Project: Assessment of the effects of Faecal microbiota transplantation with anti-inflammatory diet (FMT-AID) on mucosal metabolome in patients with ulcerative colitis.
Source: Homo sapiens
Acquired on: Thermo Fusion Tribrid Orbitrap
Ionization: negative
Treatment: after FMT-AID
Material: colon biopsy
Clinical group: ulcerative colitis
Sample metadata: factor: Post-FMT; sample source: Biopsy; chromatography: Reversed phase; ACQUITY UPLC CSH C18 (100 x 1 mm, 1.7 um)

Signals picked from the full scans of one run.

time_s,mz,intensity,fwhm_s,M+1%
506,585.2531,2.4e4,16,-
506,518.2035,1.5e4,7,-
506,255.1141,1.3e4,7,-
506,222.0021,1.3e4,14,-
506,431.2289,1.1e4,7,-
508,242.0460,1.1e5,43,16
508,273.1709,1.0e5,11,18
508,171.1026,1.0e5,11,-
508,259.0283,4.7e4,101,-
508,211.0976,3.3e4,12,-
508,352.0355,1.5e4,25,-
508,205.0119,1.5e4,16,-
508,289.1294,1.4e4,7,-
508,295.1191,1.4e4,16,-
508,331.1301,1.2e4,12,-
508,253.1084,1.1e4,21,-
510,413.2183,1.3e5,9,-
510,772.3378,1.2e5,18,36
510,301.1446,1.2e5,7,-
510,300.0878,9.0e4,27,18
510,245.1396,7.0e4,9,-
510,315.1352,5.7e4,7,-
510,299.0212,3.8e4,32,-
510,238.1086,3.4e4,9,-
510,227.1289,3.0e4,25,-
510,347.1502,2.6e4,7,-
510,375.1663,1.3e4,18,-
510,456.1779,1.2e4,12,-
510,291.0680,1.1e4,20,-
510,285.1345,1.0e4,20,-
512,200.1292,1.7e5,9,-
512,320.0853,1.6e5,7,17
512,267.0440,4.4e4,119,31
512,91.0129,3.4e4,27,-
512,162.0560,2.0e4,11,-
512,385.6650,1.7e4,25,-
512,244.9717,1.6e4,75,-
513,289.1659,8.2e4,7,-
513,413.0880,3.8e4,20,-
513,267.1241,3.0e4,11,-
513,406.1985,2.0e4,9,-
513,431.0988,1.7e4,12,-
513,273.0769,1.6e4,9,-
513,255.1240,1.5e4,41,-
513,231.1603,1.2e4,50,-
513,281.1035,1.2e4,11,-
515,360.2393,1.6e5,9,20
515,315.0148,3.1e4,9,-
515,267.0811,2.0e4,27,-
515,298.0725,2.0e4,44,-
515,272.0931,2.0e4,7,-
515,281.0821,1.9e4,9,-
515,286.0947,1.8e4,9,-
515,275.1502,1.7e4,7,-
515,716.3634,1.6e4,7,-
515,359.2077,1.5e4,30,-
515,155.1077,1.2e4,11,-
517,214.1449,1.4e5,7,-
517,234.1137,5.8e4,9,-
517,173.1183,4.1e4,11,-
517,160.9765,9.9e3,85,-
519,232.0593,1.6e5,117,-
519,299.1288,5.2e4,9,-
519,477.1556,4.0e4,7,-
519,343.2127,4.0e4,25,26
519,319.1664,3.6e4,9,-
519,317.0779,2.5e4,32,-
519,416.0527,2.3e4,48,-
519,543.2278,2.2e4,11,-
519,278.1036,1.8e4,7,-
519,155.0712,1.4e4,78,-
519,232.9148,1.0e4,45,-
520,202.9971,6.1e4,105,-
520,171.0121,5.4e4,105,-
520,317.0416,2.2e4,82,-
520,371.2440,2.1e4,11,-
520,315.0625,1.9e4,28,-
520,315.1604,1.8e4,9,-
520,172.9914,1.8e4,105,-
522,159.1026,1.1e5,9,-
522,283.1189,9.8e4,9,-
522,285.0519,7.4e4,23,17
522,362.2186,5.6e4,5,-
522,178.0509,3.6e4,14,-
522,243.0334,3.4e4,82,-
522,434.1791,3.1e4,7,-
522,185.0383,2.2e4,92,-
522,239.0928,1.2e4,28,-
522,194.9951,1.2e4,59,-
522,223.0284,1.0e4,9,-
524,258.1712,1.3e5,7,-
524,454.2213,9.4e4,5,-
524,185.0819,7.5e4,11,-
524,146.9658,3.4e4,96,-
524,347.2441,1.6e4,14,-
524,204.9566,1.5e4,87,-
524,361.2234,1.4e4,12,-
524,389.1821,1.2e4,11,-
524,239.0133,1.1e4,28,-
524,112.0232,1.1e4,92,-
526,468.2142,9.0e4,7,-
526,140.9860,5.7e4,140,-
526,307.1300,4.3e4,21,-
526,90.9936,4.3e4,14,-
526,298.9718,3.2e4,37,-
526,279.1240,2.3e4,14,-
526,308.1141,1.7e4,20,-
526,867.1424,1.4e4,12,-
526,140.0352,1.1e4,41,-
526,273.1346,1.0e4,68,-
528,163.0400,1.1e5,87,12
528,223.0952,6.7e4,9,-
528,470.2298,4.0e4,9,-
528,301.0718,3.6e4,7,-
528,395.2075,1.8e4,14,-
528,266.1037,1.8e4,28,-
528,285.0406,1.3e4,7,-
528,407.0411,1.1e4,7,-
528,247.0726,1.0e4,12,-
529,173.5383,3.8e4,12,-
529,91.0017,2.9e4,23,-
529,299.0863,2.6e4,12,-
529,181.0636,1.7e4,78,-
529,294.9541,1.1e4,89,-
529,663.3289,1.0e4,7,-
529,166.9243,9.7e3,52,-
531,251.1290,1.5e5,9,-
531,503.2288,1.0e5,5,-
531,453.2860,4.5e4,7,-
531,265.1083,2.7e4,11,-
531,257.1661,1.9e4,9,-
531,503.3380,1.6e4,7,-
531,213.0153,1.5e4,46,-
531,266.0180,1.5e4,75,-
531,258.0205,1.3e4,82,-
531,440.8891,1.3e4,85,-
531,317.1969,1.2e4,9,-
531,231.0275,1.0e4,39,-
531,209.0949,9.6e3,36,-
531,236.0256,9.6e3,30,-
533,193.9917,1.1e5,75,-
533,248.9804,6.9e4,12,-
533,450.2978,5.4e4,9,30
533,213.1133,4.6e4,18,-
533,298.9751,3.5e4,27,-
533,587.7634,2.7e4,7,-
533,285.0769,2.4e4,9,-
533,355.1763,2.2e4,9,-
533,185.1183,2.0e4,11,-
533,299.0470,1.7e4,28,-
533,446.9617,1.6e4,27,-
533,281.1395,1.4e4,20,-
533,254.0544,1.4e4,94,-
533,84.9905,1.2e4,91,-
533,259.1188,1.1e4,12,-
535,255.0413,8.7e4,41,14
535,294.9862,7.3e4,11,-
535,214.1449,6.8e4,9,-
535,299.0213,5.8e4,34,-
535,378.2036,4.8e4,7,-
535,421.1869,3.5e4,7,-
535,621.0516,2.5e4,14,-
535,303.1814,2.3e4,9,-
535,304.0802,1.9e4,23,-
535,289.1659,1.8e4,11,-
535,409.2235,1.7e4,34,-
535,211.0513,1.5e4,23,-
535,287.6120,1.4e4,66,-
535,408.0839,1.4e4,61,-
535,357.1922,1.3e4,41,-
535,238.0775,1.2e4,60,-
535,187.1340,1.2e4,7,-
535,68.9955,1.1e4,92,-
535,450.9710,9.8e3,9,-
535,102.9486,9.6e3,30,-
536,329.1906,6.1e4,7,-
536,223.0977,6.1e4,12,-
536,300.0291,6.1e4,28,-
536,299.0392,4.5e4,25,-
536,384.0088,4.0e4,25,-
536,239.1290,3.7e4,9,-
536,428.9891,3.3e4,27,-
536,360.1852,2.7e4,9,-
536,221.9867,2.3e4,76,-
536,198.9316,2.2e4,69,-
536,407.2077,2.1e4,7,-
536,302.1975,2.0e4,14,-
536,356.9898,1.9e4,23,-
536,74.7575,1.6e4,39,-
536,456.9880,1.5e4,25,-
536,389.0006,1.3e4,27,-
536,298.9822,9.8e3,12,-
538,159.1026,1.6e5,9,-
538,365.1971,3.3e4,9,-
538,237.0305,3.3e4,36,-
538,301.2021,3.0e4,12,-
538,435.0059,3.0e4,25,-
538,240.0515,2.5e4,16,-
538,224.0619,1.2e4,41,-
538,363.1815,1.2e4,9,-
